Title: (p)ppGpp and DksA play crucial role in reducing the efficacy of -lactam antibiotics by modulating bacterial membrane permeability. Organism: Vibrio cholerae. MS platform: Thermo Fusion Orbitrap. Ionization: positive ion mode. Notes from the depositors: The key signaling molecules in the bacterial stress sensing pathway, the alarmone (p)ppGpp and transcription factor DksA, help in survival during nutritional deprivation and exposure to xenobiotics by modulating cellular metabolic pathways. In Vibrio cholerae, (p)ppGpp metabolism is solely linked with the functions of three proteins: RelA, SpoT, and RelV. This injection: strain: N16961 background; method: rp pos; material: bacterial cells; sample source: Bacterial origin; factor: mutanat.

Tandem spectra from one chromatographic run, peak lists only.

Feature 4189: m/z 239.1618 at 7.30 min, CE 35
> (78.8802 20)
> (81.0705 23)
> (89.1114 21)
> (165.9269 20)
> (176.8313 18)
> (237.2466 20)
> (239.1619 100)

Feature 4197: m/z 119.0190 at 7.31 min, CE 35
> (52.8907 73)
> (53.0512 69)
> (59.6098 99)
> (69.0702 100)
> (80.5109 71)
> (88.1646 82)
> (94.9752 76)

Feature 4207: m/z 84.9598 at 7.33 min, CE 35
> (56.4259 100)

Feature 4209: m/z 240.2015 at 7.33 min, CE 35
> (114.9559 46)
> (144.9100 52)
> (157.0480 45)
> (227.1150 46)
> (238.0127 42)
> (240.2023 100)

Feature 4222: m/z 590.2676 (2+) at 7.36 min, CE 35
> (72.0812 100)
> (84.0450 13)
> (86.0969 21)
> (88.0396 6)
> (101.0714 13)
> (120.0813 56)
> (166.0869 61)
> (187.1084 10)
> (244.0941 8)
> (265.1562 6)
> (449.1913 6)
> (449.6853 7)
> (458.1962 13)
> (915.3875 6)

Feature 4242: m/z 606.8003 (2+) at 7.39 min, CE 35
> (72.0811 73)
> (120.0812 100)
> (129.1026 45)
> (150.0589 18)
> (173.5365 39)
> (219.1497 65)
> (233.9772 16)
> (247.1452 23)
> (285.1200 20)
> (303.5855 18)
> (551.2510 31)
> (606.8022 44)
> (617.2056 22)
> (805.5374 17)

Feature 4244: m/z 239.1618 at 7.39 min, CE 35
> (73.0469 45)
> (75.0834 31)
> (83.0856 32)
> (125.8939 32)
> (182.1324 31)
> (189.8704 31)
> (227.8341 35)
> (239.1623 100)

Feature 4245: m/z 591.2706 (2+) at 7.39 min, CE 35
> (69.9266 10)
> (72.0812 100)
> (77.5768 11)
> (86.0966 38)
> (88.8726 10)
> (120.0811 41)
> (125.9194 10)
> (127.2903 10)
> (166.0869 61)
> (170.9545 10)
> (381.9878 10)
> (444.2110 10)
> (574.5923 11)
> (1109.0732 10)

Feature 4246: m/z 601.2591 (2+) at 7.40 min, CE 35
> (70.9729 15)
> (72.0811 38)
> (86.0970 100)
> (120.0813 35)
> (130.0263 15)
> (166.0868 27)
> (198.9112 15)
> (247.4949 14)
> (320.2447 16)
> (400.3807 15)
> (417.2366 17)
> (504.7209 14)
> (601.2607 73)
> (1077.6952 14)

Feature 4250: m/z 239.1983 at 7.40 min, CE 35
> (95.0858 12)
> (105.0338 8)
> (179.8127 7)
> (239.1989 100)

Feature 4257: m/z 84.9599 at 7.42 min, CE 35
> (52.1424 99)
> (54.1029 100)
> (54.3045 84)
> (58.8678 73)
> (59.3536 78)
> (62.4156 84)
> (66.0787 83)
> (77.8727 97)
> (84.9599 83)

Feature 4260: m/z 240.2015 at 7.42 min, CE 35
> (79.9655 37)
> (102.8615 36)
> (129.0621 44)
> (130.1208 42)
> (140.8454 41)
> (212.1127 41)
> (220.9179 54)
> (240.2023 100)

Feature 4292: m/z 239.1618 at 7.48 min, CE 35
> (66.9303 28)
> (209.2213 29)
> (239.1628 100)

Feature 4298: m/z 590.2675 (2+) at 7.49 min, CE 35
> (52.1104 58)
> (70.5837 65)
> (72.0811 100)
> (81.2492 60)
> (86.0966 64)
> (121.3317 62)
> (126.7906 63)
> (129.0661 63)
> (372.2073 71)
> (606.6730 59)
> (617.1990 75)
> (776.4790 64)
> (777.2433 62)
> (1103.5168 63)

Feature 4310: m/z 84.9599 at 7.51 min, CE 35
> (52.2952 85)
> (54.9489 90)
> (65.0072 85)
> (75.1738 100)
> (78.5219 93)

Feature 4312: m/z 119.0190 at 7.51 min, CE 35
> (63.0080 81)
> (69.0704 100)
> (89.0876 93)
> (92.9319 84)

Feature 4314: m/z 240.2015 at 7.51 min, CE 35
> (55.0678 40)
> (67.0918 41)
> (87.0845 42)
> (103.9461 36)
> (155.1055 37)
> (214.1908 41)
> (240.2021 100)

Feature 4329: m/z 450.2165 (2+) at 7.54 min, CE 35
> (84.0810 33)
> (87.0555 23)
> (88.0395 12)
> (102.0552 17)
> (120.0813 100)
> (129.1027 23)
> (166.0865 37)
> (173.5465 18)
> (177.1024 12)
> (216.0986 18)
> (223.1089 14)
> (244.0935 11)
> (433.1925 12)
> (656.3447 12)

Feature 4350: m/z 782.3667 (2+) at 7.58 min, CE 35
> (52.8698 51)
> (86.0966 87)
> (120.0811 59)
> (149.9704 43)
> (156.0773 74)
> (172.3781 45)
> (173.5459 100)
> (198.0415 42)
> (243.4718 47)
> (470.9349 43)
> (512.3353 45)
> (889.4385 52)
> (963.9772 42)
> (1388.7583 52)

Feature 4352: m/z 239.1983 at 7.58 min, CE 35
> (59.0416 11)
> (84.0031 9)
> (98.8797 10)
> (110.0642 9)
> (140.1121 11)
> (205.0787 11)
> (239.1988 100)

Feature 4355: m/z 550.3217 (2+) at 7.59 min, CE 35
> (72.0812 67)
> (86.0969 69)
> (185.1655 100)
> (213.1604 92)
> (214.1639 7)
> (246.1818 8)
> (312.2292 22)
> (430.1585 7)
> (444.2465 14)
> (550.3244 18)
> (560.3055 14)
> (675.3320 21)
> (788.4203 21)
> (887.4864 16)

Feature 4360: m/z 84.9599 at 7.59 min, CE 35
> (52.7654 98)
> (55.3894 86)
> (56.6988 96)
> (60.3580 87)
> (62.8207 100)
> (63.0518 87)
> (75.1392 91)
> (79.2530 87)
> (80.0313 98)

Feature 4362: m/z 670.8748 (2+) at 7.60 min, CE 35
> (72.0812 100)
> (129.1025 31)
> (171.1498 68)
> (186.1243 26)
> (199.1448 25)
> (214.1194 26)
> (227.1032 26)
> (246.1815 17)
> (313.1878 42)
> (333.2149 27)
> (412.2585 15)
> (571.8114 18)
> (670.8790 50)
> (672.3970 18)

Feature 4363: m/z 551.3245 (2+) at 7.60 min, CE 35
> (72.0812 93)
> (86.0968 77)
> (87.1000 11)
> (185.1654 100)
> (186.1688 22)
> (213.1603 78)
> (214.1638 24)
> (312.2287 20)
> (444.7464 11)
> (617.1938 11)
> (675.3315 12)
> (676.3322 14)
> (789.4219 14)
> (888.4908 16)

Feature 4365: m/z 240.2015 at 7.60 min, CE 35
> (54.0412 34)
> (108.8724 36)
> (148.9022 39)
> (186.1961 39)
> (220.9773 40)
> (240.2021 100)

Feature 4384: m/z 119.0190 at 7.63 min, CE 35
> (87.0807 100)
> (91.0546 90)
> (92.3643 87)
> (95.6094 92)
> (100.5604 88)

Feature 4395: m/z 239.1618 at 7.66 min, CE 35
> (55.9301 16)
> (57.0703 31)
> (81.0703 20)
> (144.9784 15)
> (153.9354 15)
> (156.8798 19)
> (204.1913 17)
> (239.1628 100)

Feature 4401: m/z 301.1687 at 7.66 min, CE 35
> (65.8958 26)
> (70.9806 26)
> (84.9600 100)
> (149.9726 32)
> (149.9811 40)
> (149.9995 42)
> (215.2560 25)
> (301.1702 57)

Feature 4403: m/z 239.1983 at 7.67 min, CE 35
> (67.0723 7)
> (135.8789 7)
> (164.1189 9)
> (239.1991 100)

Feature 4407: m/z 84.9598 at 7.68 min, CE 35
> (57.9277 100)
> (58.1532 99)
> (60.5030 89)
> (70.7851 99)
> (74.2244 93)
